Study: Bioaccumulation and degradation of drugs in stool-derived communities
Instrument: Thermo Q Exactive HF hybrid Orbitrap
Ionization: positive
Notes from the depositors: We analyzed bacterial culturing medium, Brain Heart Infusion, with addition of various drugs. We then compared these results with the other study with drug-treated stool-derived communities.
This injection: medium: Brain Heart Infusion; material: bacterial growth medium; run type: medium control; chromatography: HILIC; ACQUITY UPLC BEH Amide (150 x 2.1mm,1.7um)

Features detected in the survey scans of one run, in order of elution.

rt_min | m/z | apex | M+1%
0.93 | 158.9691 | 4.4e5 | -
0.93 | 87.5020 | 3.8e5 | -
0.93 | 98.0123 | 2.5e5 | -
0.93 | 99.5125 | 2.1e6 | -
0.93 | 89.5071 | 1.3e6 | -
0.93 | 111.5221 | 1.0e6 | -
0.93 | 120.0249 | 1.0e6 | -
0.93 | 179.9854 | 9.9e5 | -
0.93 | 100.5102 | 9.8e5 | -
0.93 | 130.9903 | 8.6e5 | -
0.93 | 309.0281 | 7.6e5 | -
0.93 | 221.0921 | 7.0e5 | -
0.93 | 299.0487 | 6.8e5 | -
0.93 | 131.9743 | 5.8e5 | -
0.93 | 113.0169 | 5.8e5 | -
0.93 | 97.5147 | 5.5e5 | -
0.93 | 178.0685 | 5.0e5 | -
0.93 | 220.0000 | 4.6e5 | -
0.93 | 107.5168 | 4.3e5 | -
0.93 | 210.9681 | 4.0e5 | -
0.94 | 120.5233 | 1.6e6 | -
0.94 | 197.0121 | 1.5e6 | -
0.94 | 216.0178 | 1.3e6 | -
0.94 | 107.0176 | 1.1e6 | -
0.94 | 300.0279 | 8.9e5 | -
0.94 | 354.0495 | 8.3e5 | -
0.94 | 193.0019 | 7.8e5 | -
0.94 | 114.9802 | 7.5e5 | -
0.94 | 152.9949 | 7.5e5 | -
0.94 | 107.5152 | 6.2e5 | -
0.94 | 117.0197 | 6.0e5 | -
0.94 | 129.5275 | 5.8e5 | -
0.94 | 132.9698 | 5.5e5 | -
0.94 | 109.0148 | 5.2e5 | -
0.94 | 121.5210 | 4.8e5 | -
0.94 | 120.0769 | 4.6e5 | -
0.94 | 194.0431 | 4.3e5 | -
0.94 | 119.0247 | 3.6e5 | -
0.94 | 91.5051 | 3.4e5 | -
0.94 | 131.5336 | 3.0e5 | -
